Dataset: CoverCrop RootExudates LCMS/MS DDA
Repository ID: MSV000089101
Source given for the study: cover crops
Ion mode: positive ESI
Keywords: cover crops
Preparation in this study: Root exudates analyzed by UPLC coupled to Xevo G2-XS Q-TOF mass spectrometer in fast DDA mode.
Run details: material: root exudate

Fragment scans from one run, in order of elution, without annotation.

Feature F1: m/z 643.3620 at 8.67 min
strong (>30%): 643.359
medium (5-30%): 99.989 174.125 241.114 323.128 323.141 324.124 343.130 408.684 491.600 495.263 514.364 553.956 560.157 562.319 594.310 603.358 615.862

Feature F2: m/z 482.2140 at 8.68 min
strong (>30%): 59.052 94.075 111.124 133.109 167.111 187.071 211.152 237.072 239.160 343.131 381.737 401.130 436.182 441.189 441.243 464.227 465.250 482.213

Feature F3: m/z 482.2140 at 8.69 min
strong (>30%): 106.078 133.083 133.101 159.091 208.074 221.074 229.056 331.215 335.171 343.127 386.065 403.239 411.287 412.297 422.287 430.681 441.031 465.312

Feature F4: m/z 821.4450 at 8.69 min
strong (>30%): 821.451
weak (<5%): 58.962 317.199 360.201 384.959 425.117 465.157 556.650 643.321 648.845 662.722 668.245 691.238 706.342 740.999 769.467 794.393 816.045

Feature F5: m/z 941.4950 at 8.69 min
strong (>30%): 941.500
medium (5-30%): 383.209 645.780 650.346 805.409
weak (<5%): 163.153 187.134 588.351 596.819 625.342 674.390 688.056 733.357 741.054 787.450 793.422 859.433 859.936

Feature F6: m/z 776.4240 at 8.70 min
strong (>30%): 776.435
medium (5-30%): 451.241
weak (<5%): 123.082 312.013 441.123 480.507 489.106 513.327 548.321 575.332 584.640 604.277 631.334 654.551 694.298 717.438 762.219 770.718

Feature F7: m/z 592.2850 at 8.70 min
strong (>30%): 99.046 141.915 147.083 169.085 244.134 249.145 261.106 266.156 311.163 335.215 363.332 378.258 387.168 410.159 464.240 494.308 546.311 575.294

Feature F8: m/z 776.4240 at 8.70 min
strong (>30%): 776.432
medium (5-30%): 361.241 608.783 737.015
weak (<5%): 177.119 439.217 443.113 445.107 473.735 482.726 496.236 531.811 533.082 563.319 703.635 720.761 732.871 736.011

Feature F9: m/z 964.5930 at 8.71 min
strong (>30%): 964.585
medium (5-30%): 89.060 133.086 177.112 947.562 948.563
weak (<5%): 122.076 178.129 236.154 265.185 314.190 442.264 529.264 656.273 764.531 794.090 949.583 963.008

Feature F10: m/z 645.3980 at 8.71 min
strong (>30%): 155.107 211.067 275.858 308.692 313.763 317.213 346.139 391.185 457.204 494.230 569.089 571.259 598.336 601.014 609.807 614.316 616.805 636.320

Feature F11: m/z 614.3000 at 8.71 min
strong (>30%): 614.309
medium (5-30%): 59.052 115.072 124.081 144.941 183.185 221.136 229.104 324.067 346.224 351.087 401.692 430.318 476.727 509.244 582.295 592.296 598.439

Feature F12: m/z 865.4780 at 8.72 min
strong (>30%): 865.472
medium (5-30%): 193.166 348.147 479.241 606.544 808.906 843.947 854.270
weak (<5%): 349.179 459.217 551.221 577.885 637.232 673.318 702.464 819.365 819.411 824.440

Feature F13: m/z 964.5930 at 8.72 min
strong (>30%): 964.592
medium (5-30%): 177.109 753.440 798.439 884.212 902.337 947.560 948.574 948.603
weak (<5%): 87.045 131.089 173.101 404.252 661.398 662.382 803.160 904.533 949.577

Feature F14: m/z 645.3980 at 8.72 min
strong (>30%): 183.078 285.129 305.159 331.211 544.208 617.311
medium (5-30%): 197.129 228.119 259.111 261.132 309.097 359.118 362.156 434.731 542.346 553.779 605.313 636.747

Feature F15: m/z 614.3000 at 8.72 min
strong (>30%): 112.111 133.084 207.062 219.126 255.837 299.265 337.236 396.254 409.336 417.072 456.804 464.294 555.198 555.427 572.661 573.304 592.294 596.243

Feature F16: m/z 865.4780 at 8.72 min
strong (>30%): 865.488
medium (5-30%): 683.363
weak (<5%): 123.939 253.154 388.216 518.204 524.917 696.395 718.972 744.052 780.393 783.132 785.260 804.373 821.311 824.230 847.510 849.416

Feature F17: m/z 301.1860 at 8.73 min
strong (>30%): 93.072 107.084 109.100 121.064 123.117 131.087 133.099 135.082 143.085 145.102 147.085 157.102 171.118
medium (5-30%): 119.085 133.106 149.136 159.123 259.207

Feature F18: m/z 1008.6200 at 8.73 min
strong (>30%): 1008.605
medium (5-30%): 131.081 133.084 511.293 991.581 992.604
weak (<5%): 148.079 175.101 177.109 357.217 388.263 584.278 635.375 662.404 745.125 782.299 844.750 891.437

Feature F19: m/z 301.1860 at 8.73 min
strong (>30%): 91.054 95.085 107.084 119.086 121.067 121.102 123.118 131.084 133.100 143.088 145.066 145.099 157.101 161.097 171.117 217.124 256.219 257.196

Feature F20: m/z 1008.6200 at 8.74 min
strong (>30%): 1008.631
medium (5-30%): 177.118 225.126 269.158 384.186 586.703 602.197 668.425 700.273 700.928 813.407 879.178 991.561 991.591 992.623 1001.033
weak (<5%): 889.566 968.182

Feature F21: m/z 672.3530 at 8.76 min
strong (>30%): 189.091 226.134 321.246 324.180 427.220 455.890 509.251 512.303 558.707 591.193 604.854 611.026 622.625 627.289 632.005 632.225 662.342 666.287

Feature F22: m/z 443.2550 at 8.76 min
strong (>30%): 283.173
medium (5-30%): 147.117 185.101 249.184 284.178 321.131 356.195 361.091 362.159 363.347 376.186 402.169 403.180 403.201 423.756 425.271 425.287 425.313

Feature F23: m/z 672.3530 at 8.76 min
strong (>30%): 189.122 263.128 437.134 573.635 611.331
medium (5-30%): 211.213 222.088 228.037 273.967 300.162 321.268 357.154 393.132 399.054 421.717 446.120 542.415 555.300

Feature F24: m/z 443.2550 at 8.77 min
strong (>30%): 283.170 321.138 362.166
medium (5-30%): 122.107 163.159 171.073 203.104 217.168 227.144 257.164 257.243 284.177 345.141 356.125 367.236 375.174 376.180 426.277

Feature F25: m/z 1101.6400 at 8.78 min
strong (>30%): 321.155 324.201 343.113 407.968 511.264 524.236 666.847 761.324 783.657 907.391 925.761 952.425 1019.922 1061.076 1083.494 1084.418 1095.883 1099.370

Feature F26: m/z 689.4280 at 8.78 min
strong (>30%): 89.064 105.074 112.117 131.072 351.218 353.059 377.151 391.206 471.130 508.152 511.389 512.250 538.390 559.291 572.238 607.275 649.354 666.326

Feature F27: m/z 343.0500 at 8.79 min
strong (>30%): 80.053 95.090 127.021 133.068 134.065 150.060 171.075 181.101 190.966 199.161 206.087 214.011 221.085 279.171 297.197 301.266 302.074 303.179

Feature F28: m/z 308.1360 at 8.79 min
strong (>30%): 278.121 280.169 293.140
medium (5-30%): 105.068 137.974 149.095 157.892 224.102 224.137 225.074 225.082 226.095 237.074 238.083 239.092 248.155 252.102 265.148

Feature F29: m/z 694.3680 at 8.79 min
strong (>30%): 694.376
medium (5-30%): 370.704 393.199 458.152 596.375
weak (<5%): 89.058 247.166 265.148 413.225 471.304 492.158 513.248 533.218 623.326 635.380 636.979 653.299 675.675

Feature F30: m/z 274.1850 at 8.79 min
strong (>30%): 84.082 100.079 105.069 105.074 106.088 136.976 139.088 142.076 151.079 175.109 175.117 176.117 190.071 197.139 233.211 240.082 244.208 265.208

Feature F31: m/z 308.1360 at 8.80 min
strong (>30%): 161.051 225.074 265.141 278.118 280.173 281.168 293.146
medium (5-30%): 153.104 184.880 199.062 199.113 210.086 221.131 224.108 250.116 252.281 253.099 279.126

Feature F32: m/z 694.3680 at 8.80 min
strong (>30%): 694.370
medium (5-30%): 113.064 209.093 261.137 303.239 318.164 372.239 461.275 475.765 538.155 593.204 635.302 649.315 653.264
weak (<5%): 178.063 215.126 425.300 653.300

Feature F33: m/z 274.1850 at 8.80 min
strong (>30%): 105.072 129.073 151.081 157.102 166.122 170.116 173.099 175.114 182.116 193.103 203.124 238.261 240.069
medium (5-30%): 100.078 105.039 147.122 200.187 204.982

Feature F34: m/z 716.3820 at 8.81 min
strong (>30%): 120.058 322.155 381.187 397.158 411.138 457.266 493.133 584.330 587.268 654.315 671.434 675.349 709.334
medium (5-30%): 81.068 424.222 581.139 593.286 662.779

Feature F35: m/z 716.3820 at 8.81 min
strong (>30%): 265.112 338.225 339.221 340.161 430.237 476.520 586.256 589.353 621.660 656.224 672.320 678.362 684.421 694.878
medium (5-30%): 227.128 253.108 578.201 584.816

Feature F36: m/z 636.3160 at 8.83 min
strong (>30%): 125.062 184.111 206.066 228.071 251.161 278.126 302.071 340.289 359.227 384.218 431.232 554.313 595.229 599.336 606.326 606.351 614.816 625.079

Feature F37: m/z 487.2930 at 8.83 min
strong (>30%): 181.059 195.985 205.194 258.150 269.159 322.139 323.192 328.172 333.244 357.193 441.225 446.234 447.308 453.074 454.272 469.297
medium (5-30%): 431.272 451.287

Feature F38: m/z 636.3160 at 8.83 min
strong (>30%): 636.323
medium (5-30%): 133.086 143.074 302.236 303.162 343.141 399.195 439.253 449.772 454.754 574.362 579.263 601.429
weak (<5%): 221.139 240.105 443.720 454.185 540.257

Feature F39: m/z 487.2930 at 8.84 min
strong (>30%): 193.041 470.345
medium (5-30%): 97.066 134.099 145.102 146.092 207.001 289.103 291.167 297.243 333.191 342.183 359.286 404.067 430.314 442.115 447.250 452.327

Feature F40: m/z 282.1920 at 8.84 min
strong (>30%): 95.084 266.119
medium (5-30%): 93.077 138.095 147.119 156.051 158.098 164.158 179.181 185.147 198.129 210.134 224.068 238.079 238.157 243.145 265.148 282.192

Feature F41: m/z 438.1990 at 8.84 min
strong (>30%): 105.039 107.085 176.128 207.145 233.085 292.121 305.186 327.155 348.286 348.298 396.852
medium (5-30%): 138.101 208.943 217.115 283.132 295.219 354.094 388.298

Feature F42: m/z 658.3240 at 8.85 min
strong (>30%): 117.098 147.049 185.142 201.128 215.085 302.165 337.235 341.207 355.963 523.347 540.296 577.261 629.359 636.816
medium (5-30%): 105.067 309.313 577.013 617.344

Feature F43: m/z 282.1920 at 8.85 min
strong (>30%): 81.071 123.071 196.120 251.088 266.109
medium (5-30%): 93.066 134.102 154.976 157.104 187.115 198.143 211.141 238.077 264.179 265.104 265.118 266.124 280.214

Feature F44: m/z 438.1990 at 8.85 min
strong (>30%): 71.068 124.052 136.084 175.135 187.058 225.176 241.113 271.170 337.189 348.292 349.295 357.151 380.263 393.189 394.201 397.219 398.145 403.307

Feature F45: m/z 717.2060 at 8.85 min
strong (>30%): 717.215
medium (5-30%): 471.173
weak (<5%): 127.014 177.113 265.111 305.096 348.090 403.085 618.203 619.621 634.713 636.973 639.361 652.338 659.199 660.186 662.157 679.354

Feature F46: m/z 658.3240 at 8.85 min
strong (>30%): 133.085 133.099 383.179 397.024 536.806 577.331 622.318 650.829 658.325
medium (5-30%): 97.070 178.124 190.094 301.177 404.042 482.032 577.036 596.006 630.320

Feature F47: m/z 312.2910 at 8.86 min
strong (>30%): 69.076 70.063 88.080 102.092 107.088 189.056 201.081 222.092 229.092 236.119 239.183 281.908 285.197
medium (5-30%): 95.081 125.089 225.134 246.107 253.148

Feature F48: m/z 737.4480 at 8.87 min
strong (>30%): 100.031 159.115 230.128 321.023 335.224 343.796 433.152 467.260 536.017 583.247 586.309 640.939 659.264 667.324 667.831 675.462 694.887 720.496

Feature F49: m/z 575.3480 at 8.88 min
strong (>30%): 227.003 253.095 277.927 328.131 330.051 361.050 382.971 387.097 427.322 445.228 446.404 474.044 515.352 518.137 523.340 532.288 559.289 567.267

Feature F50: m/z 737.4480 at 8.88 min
strong (>30%): 112.103 189.018 191.110 229.048 344.143 493.201 534.350 551.211 597.937 633.223 669.307 675.193 679.376 680.125 684.438 698.281 709.705 711.486

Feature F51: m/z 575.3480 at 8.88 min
strong (>30%): 275.175 285.047 285.706 310.164 310.684 338.185 385.666 436.165 441.251 461.097 491.268 501.815 503.317 518.267 533.309 535.160 557.311 558.351

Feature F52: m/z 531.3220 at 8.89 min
strong (>30%): 485.263 491.282
medium (5-30%): 129.109 184.217 193.132 273.147 319.176 333.181 363.121 365.201 383.225 415.309 427.307 433.288 490.310 491.241 492.083 503.323

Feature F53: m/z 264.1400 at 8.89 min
strong (>30%): 145.104 168.081 171.116 177.130 221.122 221.131 223.100 235.136
medium (5-30%): 121.103 124.032 149.017 152.146 162.053 164.068 171.075 219.118 223.971 262.146

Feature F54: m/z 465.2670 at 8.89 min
strong (>30%): 115.077 173.017 189.139 229.209 232.031 412.288 465.266
medium (5-30%): 95.079 112.040 235.126 261.176 317.174 325.270 337.145 339.164 391.181 424.251 425.270

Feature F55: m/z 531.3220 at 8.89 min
strong (>30%): 351.183 491.259 491.280 531.321
medium (5-30%): 121.067 208.068 210.121 245.119 276.173 291.156 308.192 332.154 365.201 380.822 381.181 466.296 491.303 493.293

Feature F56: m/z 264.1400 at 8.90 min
strong (>30%): 67.058 69.072 81.078 120.019 121.111 128.960 135.111 148.089 149.056 165.117 191.117 217.107 223.157 223.986 234.133 236.142 249.154 250.127

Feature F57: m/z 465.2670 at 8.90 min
strong (>30%): 321.171 325.272 325.284 425.270
medium (5-30%): 157.123 164.119 174.053 187.029 195.072 268.074 288.003 343.127 361.181 365.165 405.159 424.221 447.295 448.192

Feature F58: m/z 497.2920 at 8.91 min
strong (>30%): 303.247 340.226 437.191 497.286
medium (5-30%): 127.115 190.087 295.147 299.160 301.184 325.224 328.199 331.212 340.186 366.984 391.121 435.347 456.298 457.048

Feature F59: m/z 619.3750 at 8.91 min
strong (>30%): 125.099 133.087 173.062 238.074 308.256 337.887 340.128 391.062 395.666 411.154 435.090 465.236 477.954 490.599 502.160 538.222 561.250 578.092

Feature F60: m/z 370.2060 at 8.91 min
strong (>30%): 329.209
medium (5-30%): 138.066 217.161 261.230 264.189 269.125 283.136 293.829 311.247 314.171 329.084 329.226 329.258 330.207 331.183 370.203
weak (<5%): 294.170 324.180

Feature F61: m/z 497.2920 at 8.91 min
strong (>30%): 497.289
medium (5-30%): 196.114 247.161 316.113 320.735 327.685 340.720 343.230 415.129 415.145 415.296 416.139 438.108 443.072 454.272 457.267 479.288 490.287

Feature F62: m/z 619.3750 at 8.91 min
strong (>30%): 183.116 273.146 279.133 281.172 299.117 301.069 328.255 365.290 451.222 477.093 497.256 500.823 526.877 533.361 539.080 602.331 602.491 605.370

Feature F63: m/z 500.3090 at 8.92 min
strong (>30%): 322.205 331.208 331.710 340.214 340.717 482.322 482.827 491.328 491.829 492.333
medium (5-30%): 322.706 331.221 473.304 473.321 473.825 474.311 483.322 492.827

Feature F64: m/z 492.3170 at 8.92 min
strong (>30%): 323.219 323.723 332.227 332.724 483.338 483.840
medium (5-30%): 303.232 314.215 314.716 315.217 323.740 324.212 324.223 332.741 333.225 474.328 474.841 484.337

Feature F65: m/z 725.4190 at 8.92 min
strong (>30%): 387.185 405.196 707.420
medium (5-30%): 406.191 406.203 643.400 644.402 689.413 690.417 708.411 708.435
weak (<5%): 565.321

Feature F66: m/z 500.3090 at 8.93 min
strong (>30%): 322.206 331.210 331.712 340.214 340.722 482.322 482.824 491.327 491.830
medium (5-30%): 322.706 332.214 340.710 473.316 473.817 483.332 492.330
weak (<5%): 323.208 492.832

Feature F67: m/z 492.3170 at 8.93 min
strong (>30%): 323.222 332.227 332.730 333.228 483.337 483.841
medium (5-30%): 303.233 314.213 314.224 314.714 323.725 324.223 340.713 474.325 474.834 475.340 484.336 484.356

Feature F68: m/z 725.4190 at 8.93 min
strong (>30%): 405.196 707.419 725.428
medium (5-30%): 387.186 406.195 643.404 689.420 708.425
weak (<5%): 388.186 690.422

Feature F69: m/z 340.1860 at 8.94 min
strong (>30%): 139.042 184.141 257.199 273.157 285.114 289.130 299.165 299.226 300.171
medium (5-30%): 121.032 172.074 189.135 193.050 277.147 281.191 282.171 311.215 323.244

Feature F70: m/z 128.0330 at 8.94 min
strong (>30%): 102.046
medium (5-30%): 77.037 78.046 78.053 103.051 126.046

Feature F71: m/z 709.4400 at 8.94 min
strong (>30%): 389.217 627.425 628.429 691.442 692.440 709.449
medium (5-30%): 371.196 371.210 390.222 627.450 628.458

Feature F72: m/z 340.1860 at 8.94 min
strong (>30%): 174.133 185.065 296.295 299.170 322.181 323.199
medium (5-30%): 97.023 111.043 169.060 209.122 251.118 252.165 258.133 258.936 269.054 291.204 299.157 302.287

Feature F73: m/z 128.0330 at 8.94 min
strong (>30%): 102.047
medium (5-30%): 76.030 78.045 78.052 103.054 126.046
weak (<5%): 77.042

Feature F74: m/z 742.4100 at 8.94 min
strong (>30%): 742.420
medium (5-30%): 679.390
weak (<5%): 152.076 321.036 377.160 421.774 422.184 422.201 423.188 551.314 615.333 643.401 661.379 677.374 678.387 724.395 724.425 725.428
